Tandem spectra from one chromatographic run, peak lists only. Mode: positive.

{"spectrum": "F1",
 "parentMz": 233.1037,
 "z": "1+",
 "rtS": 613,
 "MZ": [143.0695,84.9599,233.1030,136.9292,128.0837,120.0544,214.9994,214.9390,173.0525,211.0533,187.0118,173.0731,179.1038],
 "relInt": [999,910,904,834,639,554,417,388,336,154,92,57,51]}

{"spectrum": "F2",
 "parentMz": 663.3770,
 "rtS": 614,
 "MZ": [663.3774,661.4846,660.9963,658.7751,659.3618,649.8956,658.9458,658.3435,661.5748,660.7911,661.1945,660.7166,657.0422,659.0892,661.8626,496.9502,624.5357,629.0483,660.6031,653.2873,638.1161,648.6255],
 "relInt": [999,191,172,149,123,85,83,82,81,79,78,76,76,76,76,75,75,75,74,74,73,73]}

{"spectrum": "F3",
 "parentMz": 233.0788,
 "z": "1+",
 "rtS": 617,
 "MZ": [84.9598,215.1229,233.0775,117.0787,201.8006,136.9286,129.0008,142.9870,86.0962,83.0491,214.9082,116.0682,124.9909,170.9268,187.0594,147.0111,181.7832,189.2100,56.9642,136.9544,201.2252,142.0897],
 "relInt": [999,840,764,695,589,566,498,420,404,355,322,240,234,201,176,155,90,78,78,67,51,47]}

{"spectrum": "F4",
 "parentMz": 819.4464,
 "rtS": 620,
 "MZ": [819.4521,816.0676,816.8863,817.3892,817.9122,817.6867,817.8453,817.6258,815.6061,817.2055,796.4346,805.9909,815.5154,816.2773,754.7348,801.4633,455.2852,809.9305,698.4623,697.8680,622.5246,639.3639],
 "relInt": [999,95,94,75,67,65,56,53,52,50,49,49,49,49,48,47,47,47,47,46,37,36]}

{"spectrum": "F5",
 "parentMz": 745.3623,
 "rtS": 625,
 "MZ": [745.3588,743.3297,742.4813,743.5195,743.5609,695.0209,739.5596,736.8442,740.8630,742.2455,726.8516,732.1741,732.6815,735.1913,667.5346,741.3906,737.9724,708.6254,743.7282,724.3322,619.4698,714.0983],
 "relInt": [999,188,104,102,95,92,92,91,91,91,91,90,90,90,89,89,81,81,76,75,75,74]}

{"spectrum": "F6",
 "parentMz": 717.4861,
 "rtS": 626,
 "MZ": [717.4838,715.6989,714.3868,714.8899,714.8248,715.0374,714.3312,712.5215,681.9421,711.5529,710.2623,701.5126,715.6023,681.2113,625.8702,712.7281,714.7207,707.4193,714.5739,709.1600,706.4843,133.0645],
 "relInt": [999,78,43,43,41,40,40,37,37,37,37,37,37,36,35,32,30,30,28,24,21,19]}

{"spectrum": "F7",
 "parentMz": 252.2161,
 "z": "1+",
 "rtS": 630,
 "MZ": [175.9708,195.0611,134.0590,220.9473,84.9586,81.0713,159.9891,175.9962,134.0820,150.1254,167.0900,188.9080],
 "relInt": [999,711,621,586,401,343,228,200,157,142,101,71]}

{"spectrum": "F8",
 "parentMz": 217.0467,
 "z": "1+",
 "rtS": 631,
 "MZ": [152.9784,108.9519,136.9848,143.0725,184.9653,88.9710,160.9363,200.0252],
 "relInt": [999,650,374,182,146,119,94,91]}

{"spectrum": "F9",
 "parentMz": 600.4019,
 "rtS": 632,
 "MZ": [600.4033,597.7615,596.2542,589.1227,594.7150,598.4286,531.2576,595.9448,584.9991,597.2767,591.3823,577.3269,596.6765,593.2410,532.8632,101.0574,566.8554,573.7272,588.7411,594.1854,193.0897,356.2250],
 "relInt": [999,67,54,52,51,51,50,50,50,50,50,50,49,49,49,49,49,42,34,32,23,17]}

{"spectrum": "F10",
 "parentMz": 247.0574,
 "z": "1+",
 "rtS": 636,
 "MZ": [84.9599,169.0146,113.0287,157.0527,140.9160,241.1397,182.9950,136.9311,180.9879,158.9667,201.0924,170.9294,178.9737,182.9347,159.9532,164.9576,215.0800,188.9337,196.9739,238.9004,214.9082,158.9265],
 "relInt": [999,531,478,458,436,390,370,328,313,291,268,254,249,209,186,179,155,150,133,118,110,60]}

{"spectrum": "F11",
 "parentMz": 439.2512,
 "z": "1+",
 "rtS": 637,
 "MZ": [89.0594,133.0857,67.0144,177.1116,210.1100,144.0738,122.0670,166.0862,135.0990,221.1388,437.2336,391.1943,319.1824],
 "relInt": [999,673,331,281,106,105,57,57,54,49,46,42,40]}

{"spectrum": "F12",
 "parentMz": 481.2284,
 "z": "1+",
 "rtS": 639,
 "MZ": [458.2252,458.7279,436.2116,233.0676,277.0955,189.0427,414.2008,321.1169,436.7119,348.1578],
 "relInt": [999,324,291,180,91,79,59,49,46,46]}

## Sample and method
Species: Mus musculus
Acquired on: 6545 Q-TOF LC/MS
Preparation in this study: BALF extracted with chloroform-methanol-water (1:3:1); Agilent 6545 Q-TOF, Poroshell 120 SB-C18 reversed-phase column, positive ESI mode, MS1 threshold 1E4, MS2 1E3.
Health: ARDS
Extract: chloroform-methanol-water (1:3:1)
Material: bronchoalveolar lavage fluid
Treatment: ARDS, LPS
Latitude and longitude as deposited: 40.00 N, 83.02 W
Dataset: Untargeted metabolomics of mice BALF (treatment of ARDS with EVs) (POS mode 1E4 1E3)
